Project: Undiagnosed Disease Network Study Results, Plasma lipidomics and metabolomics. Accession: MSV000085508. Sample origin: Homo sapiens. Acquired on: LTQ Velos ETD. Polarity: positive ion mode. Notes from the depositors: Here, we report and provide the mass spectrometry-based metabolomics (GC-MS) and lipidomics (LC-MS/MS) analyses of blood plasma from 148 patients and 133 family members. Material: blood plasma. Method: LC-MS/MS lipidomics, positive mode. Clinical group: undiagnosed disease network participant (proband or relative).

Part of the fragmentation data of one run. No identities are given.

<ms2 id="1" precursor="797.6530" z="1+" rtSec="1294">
<mzs>184.0106 184.9956 737.4656 738.4419 779.5956</mzs>
<intensities>100 5 6 5 14</intensities>
</ms2>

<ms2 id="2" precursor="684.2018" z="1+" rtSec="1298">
<mzs>147.0657 149.0448 167.0553 207.0321 221.0844 223.0636 225.0429 239.0950 266.2838 266.9983 281.0513 285.0097 299.0618 324.9871 341.0176 342.9988 355.0699 359.0286 400.9846 415.0370 418.9952 429.0884 475.0015</mzs>
<intensities>8 33 4 10 47 8 33 17 9 9 18 21 16 4 100 3 62 79 17 2 6 31 6</intensities>
</ms2>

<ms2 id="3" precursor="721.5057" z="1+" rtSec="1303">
<mzs>124.9999 184.0732 185.0770 270.1450 471.8499</mzs>
<intensities>2 100 10 2 3</intensities>
</ms2>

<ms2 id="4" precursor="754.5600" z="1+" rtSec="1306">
<mzs>361.2477 362.2283 363.2319 392.2449 393.2618 394.2471 613.4727 735.6475 736.5398</mzs>
<intensities>17 27 15 65 100 54 3 8 30</intensities>
</ms2>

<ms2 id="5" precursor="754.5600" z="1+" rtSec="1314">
<mzs>294.2687 295.2801 361.2552 362.2554 363.3181 392.2733 393.2565 394.2573 613.5163 695.5339 736.5298</mzs>
<intensities>2 3 15 26 19 69 100 55 9 2 27</intensities>
</ms2>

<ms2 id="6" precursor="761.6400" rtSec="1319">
<mzs>184.0284 184.9955 185.9773 743.5372</mzs>
<intensities>100 31 11 22</intensities>
</ms2>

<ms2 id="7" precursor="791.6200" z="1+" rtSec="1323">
<mzs>124.9997 184.0732 185.0768 186.0776</mzs>
<intensities>4 100 27 16</intensities>
</ms2>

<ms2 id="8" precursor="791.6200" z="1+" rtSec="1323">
<mzs>184.0142 184.9771 185.9905 187.1354 493.8969 502.8967 503.7411 576.5436 577.5830 732.6248 761.2421 762.0643 781.8590 782.6215</mzs>
<intensities>100 27 16 2 3 6 4 8 3 6 3 9 17 6</intensities>
</ms2>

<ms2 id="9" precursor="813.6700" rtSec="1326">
<mzs>183.9786 184.9985 186.0031 629.5341 753.4261 754.4330 794.5665 795.5648</mzs>
<intensities>100 20 2 2 10 3 22 11</intensities>
</ms2>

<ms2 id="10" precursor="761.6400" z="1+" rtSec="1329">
<mzs>184.0150 185.0029 186.0447 742.7037 743.6278</mzs>
<intensities>100 32 10 2 20</intensities>
</ms2>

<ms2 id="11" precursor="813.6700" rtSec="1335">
<mzs>184.0209 185.0018 186.0050 794.6474 795.6096</mzs>
<intensities>100 23 6 10 22</intensities>
</ms2>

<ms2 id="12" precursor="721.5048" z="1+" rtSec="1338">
<mzs>95.0854 97.0647 97.8816 100.8752 101.8791 122.9896 136.8916 184.0732 185.0769 264.2658 315.1949 330.1345 362.2895 425.3098 425.8091 441.2348 450.0829 459.4045 580.5435 605.3753 705.7673</mzs>
<intensities>5 6 4 4 4 4 4 100 13 5 4 5 5 26 7 5 4 3 12 6 5</intensities>
</ms2>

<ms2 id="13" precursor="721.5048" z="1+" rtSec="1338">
<mzs>183.9413 295.2184 337.2943 395.8427 416.3649 425.2035 425.8816 443.2621 465.2463 481.2305 483.3275 499.2797 533.3995 549.6317 553.5154 578.3152 579.7020 580.4973 591.3519 597.3461 617.0724 622.5381 623.4786 647.0795 661.4789 663.3259 665.2501 675.3986 685.4835 691.6028 694.5761 702.8578 703.8506 704.6790 712.5491 713.2781</mzs>
<intensities>40 5 8 6 8 34 17 7 6 7 6 6 7 6 5 7 23 100 9 7 6 5 11 6 38 11 5 7 10 15 13 31 43 9 14 9</intensities>
</ms2>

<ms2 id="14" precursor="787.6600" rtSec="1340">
<mzs>184.0450 185.0804 186.0564 768.6740 769.6254</mzs>
<intensities>100 24 7 6 20</intensities>
</ms2>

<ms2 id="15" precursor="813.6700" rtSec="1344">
<mzs>184.0051 185.0124 185.9731 753.6011 794.8050 795.6082 796.5166</mzs>
<intensities>100 23 10 2 7 26 11</intensities>
</ms2>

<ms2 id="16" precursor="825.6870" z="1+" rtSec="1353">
<mzs>183.9689 184.9423 642.4717 765.5513 766.5357 807.5414</mzs>
<intensities>100 5 2 10 13 17</intensities>
</ms2>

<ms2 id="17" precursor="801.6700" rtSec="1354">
<mzs>184.0325 185.0240 186.0945 782.6229 783.6526</mzs>
<intensities>100 20 5 13 21</intensities>
</ms2>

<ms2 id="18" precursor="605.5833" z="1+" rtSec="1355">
<mzs>299.2409 300.3642 345.3727 346.3258 517.4174 569.7017 570.5444 588.4638</mzs>
<intensities>76 3 4 71 5 7 100 87</intensities>
</ms2>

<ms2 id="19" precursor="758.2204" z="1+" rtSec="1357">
<mzs>147.0656 149.0448 167.0555 184.0733 207.0323 221.0843 223.0641 225.0429 239.0951 266.9992 281.0512 285.0095 295.1023 299.0616 326.9656 341.0176 344.9766 355.0699 359.0286 400.9853 415.0368 429.0884 460.9518 475.0034 503.1071</mzs>
<intensities>18 66 10 29 10 54 5 29 18 5 100 13 3 78 11 75 17 50 59 6 64 20 3 8 6</intensities>
</ms2>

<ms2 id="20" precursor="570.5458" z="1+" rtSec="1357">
<mzs>121.0503 123.0286 125.0255 135.0824 137.0325 149.0006 151.1283 158.1321 163.1588 172.1980 207.1473 225.1271 254.2563 271.3269 272.2717 273.0417 299.2145 328.2955 496.5295 552.4020 553.4535</mzs>
<intensities>5 5 4 13 5 9 3 6 3 4 7 51 28 10 100 3 41 17 10 2 6</intensities>
</ms2>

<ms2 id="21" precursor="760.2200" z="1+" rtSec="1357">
<mzs>147.0658 149.0449 150.0443 151.0421 167.0555 184.0733 185.0772 221.0846 222.0847 223.0807 225.0430 239.0950 281.0515 282.0516 283.0485 285.0106 299.0618 300.0635 301.0596 341.0177 342.0181 343.0159 344.9780 346.9762 355.0706 356.0697 357.0673 359.0288 360.0284 361.0261 415.0368 416.0379 417.0343 429.0897 431.0864 477.0051</mzs>
<intensities>7 24 3 3 3 100 3 17 4 4 9 5 28 11 11 3 19 7 9 14 7 12 4 3 8 5 9 11 6 10 9 6 15 3 4 3</intensities>
</ms2>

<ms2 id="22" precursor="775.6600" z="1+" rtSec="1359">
<mzs>184.0331 185.0317 186.0466 651.6595 756.7350 757.6547</mzs>
<intensities>100 29 10 2 4 21</intensities>
</ms2>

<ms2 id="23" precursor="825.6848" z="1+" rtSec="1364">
<mzs>184.0164 765.6088 766.5204 807.6952</mzs>
<intensities>100 5 13 25</intensities>
</ms2>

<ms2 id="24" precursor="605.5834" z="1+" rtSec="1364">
<mzs>264.2831 299.2462 300.2696 345.3006 346.3108 517.4396 545.4883 569.5392 570.5073 575.6337 587.4528 588.5032</mzs>
<intensities>7 75 4 5 67 3 5 5 100 3 23 82</intensities>
</ms2>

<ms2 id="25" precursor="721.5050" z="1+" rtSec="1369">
<mzs>184.1646 264.2111 280.2823 311.2640 419.5138 443.3785 456.1642 465.3018 477.2444 481.3476 497.3474 516.1016 521.4899 533.4064 561.5328 578.3514 580.5874 591.0003 591.6677 594.9446 596.7034 597.6252 605.6010 623.6547 660.7364 661.5130 662.4601 663.4340 668.6360 675.6023 685.5632 686.5458 694.5992 702.5737 703.6320 704.5560</mzs>
<intensities>23 12 11 9 14 9 10 15 10 10 10 8 11 15 10 11 18 16 25 9 66 48 10 12 14 52 26 29 11 13 21 34 12 34 100 56</intensities>
</ms2>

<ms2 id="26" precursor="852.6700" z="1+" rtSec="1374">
<mzs>124.9996 184.0732 185.0769 186.0775 669.5988 793.5921</mzs>
<intensities>4 100 19 7 13 6</intensities>
</ms2>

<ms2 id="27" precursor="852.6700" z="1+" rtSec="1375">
<mzs>183.9829 185.0005 185.9964 565.4150 629.5092 668.5770 669.5396 792.5190 793.5346 809.5571 834.6413 835.4645 843.3920</mzs>
<intensities>88 20 5 2 8 5 11 40 100 2 4 2 2</intensities>
</ms2>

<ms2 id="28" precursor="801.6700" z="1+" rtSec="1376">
<mzs>184.0154 184.9883 185.9978 782.6397 783.6103</mzs>
<intensities>100 16 5 9 15</intensities>
</ms2>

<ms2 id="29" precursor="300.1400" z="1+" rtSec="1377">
<mzs>84.0299 145.0071 154.1086 154.9980 168.0649 169.1027 195.2066 203.0864 205.1741 240.0242 264.2132 281.0004 282.2250 283.2484 284.1449</mzs>
<intensities>7 4 2 3 5 3 8 4 3 14 15 5 100 40 5</intensities>
</ms2>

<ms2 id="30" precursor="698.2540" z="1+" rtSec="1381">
<mzs>147.0656 149.0448 167.0555 207.0323 209.0117 221.0844 225.0428 239.0951 281.0512 295.1031 299.0616 313.1136 341.0170 355.0700 369.1218</mzs>
<intensities>11 48 6 18 4 100 61 33 40 34 30 4 2 10 14</intensities>
</ms2>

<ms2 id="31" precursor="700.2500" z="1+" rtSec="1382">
<mzs>147.0656 149.0448 150.0437 151.0417 167.0556 207.0323 208.0325 209.0131 209.0261 221.0844 222.0848 223.0807 225.0429 226.0435 227.0391 239.0951 240.0956 241.0915 281.0513 282.0513 283.0486 295.1032 296.1035 297.1000 299.0617 300.0617 301.0589 313.1126 355.0709 356.0695 357.0689 369.1224 370.1228 371.1199</mzs>
<intensities>14 58 7 9 9 17 3 5 5 100 28 32 58 17 19 34 9 9 31 12 18 23 11 14 23 9 15 3 5 4 5 8 5 8</intensities>
</ms2>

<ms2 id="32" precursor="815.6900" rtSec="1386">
<mzs>184.0137 185.0335 186.0806 796.7143 797.7333</mzs>
<intensities>100 29 8 5 35</intensities>
</ms2>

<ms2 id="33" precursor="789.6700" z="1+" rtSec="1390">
<mzs>184.0041 184.9981 186.0105 770.6043 771.6149</mzs>
<intensities>100 17 4 13 11</intensities>
</ms2>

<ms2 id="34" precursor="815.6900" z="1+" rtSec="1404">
<mzs>184.0166 184.9922 186.0607 796.4659 797.5938</mzs>
<intensities>100 26 8 2 28</intensities>
</ms2>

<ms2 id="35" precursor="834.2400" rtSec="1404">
<mzs>147.0656 149.0448 184.0731 221.0843 222.0847 223.0811 225.0422 239.0950 281.0511 282.0505 283.0485 285.0098 299.0612 300.0612 301.0598 341.0172 343.0147 355.0698 356.0705 357.0672 359.0279 361.0264 402.9829 415.0377 416.0361 417.0333 429.0876 431.0833 509.8197 522.8323 612.6091 613.6143 630.6149 631.6210 632.6258 804.1212</mzs>
<intensities>9 27 30 50 10 12 15 20 41 17 13 13 28 13 13 14 11 100 58 71 15 8 9 18 10 21 8 9 12 12 9 11 9 13 8 12</intensities>
</ms2>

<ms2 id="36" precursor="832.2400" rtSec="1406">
<mzs>147.0657 149.0448 167.0562 184.0734 185.0771 186.0779 207.0323 221.0844 225.0430 239.0953 266.9992 281.0512 285.0095 295.1034 299.0618 326.9649 341.0181 344.9773 355.0701 359.0290 400.9845 415.0370 418.9943 429.0893 489.0558 503.1095 507.8184 612.6102 630.6226 803.1246</mzs>
<intensities>4 17 2 24 4 4 3 34 12 12 4 35 7 4 27 2 18 3 100 13 8 26 3 10 3 3 2 4 4 4</intensities>
</ms2>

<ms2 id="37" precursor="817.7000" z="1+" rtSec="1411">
<mzs>183.9825 185.0005 186.0364 757.6089 761.1165 761.7262 788.6084 798.5521 799.6548 800.6003</mzs>
<intensities>100 32 11 3 3 5 3 6 20 3</intensities>
</ms2>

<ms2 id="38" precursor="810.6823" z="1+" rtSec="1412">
<mzs>124.9994 146.9818 184.0733 185.0770 278.2835 605.6072 626.5842 627.5878 750.5771 751.5809 810.6824</mzs>
<intensities>3 16 100 3 3 2 51 65 22 32 8</intensities>
</ms2>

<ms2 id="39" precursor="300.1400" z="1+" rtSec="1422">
<mzs>71.0747 85.0287 114.1135 122.1552 124.8340 130.0526 137.0030 142.0399 169.1601 176.9163 181.0296 182.1848 200.2557 201.1856 209.2516 210.9806 213.1238 214.0116 222.9945 239.9189 258.0052 258.9408 282.0270 283.0939</mzs>
<intensities>4 7 5 8 16 4 8 14 3 7 3 6 5 10 8 6 4 5 13 7 4 8 70 100</intensities>
</ms2>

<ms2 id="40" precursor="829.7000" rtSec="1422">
<mzs>104.1068 124.9997 184.0731 185.0767 186.0776 510.8325 511.3340 511.8342 519.8356 520.3414 520.8406 600.6075 601.6133 617.3790 618.6171 619.3738 619.6159</mzs>
<intensities>4 2 100 16 4 5 9 6 4 6 2 5 3 2 4 13 4</intensities>
</ms2>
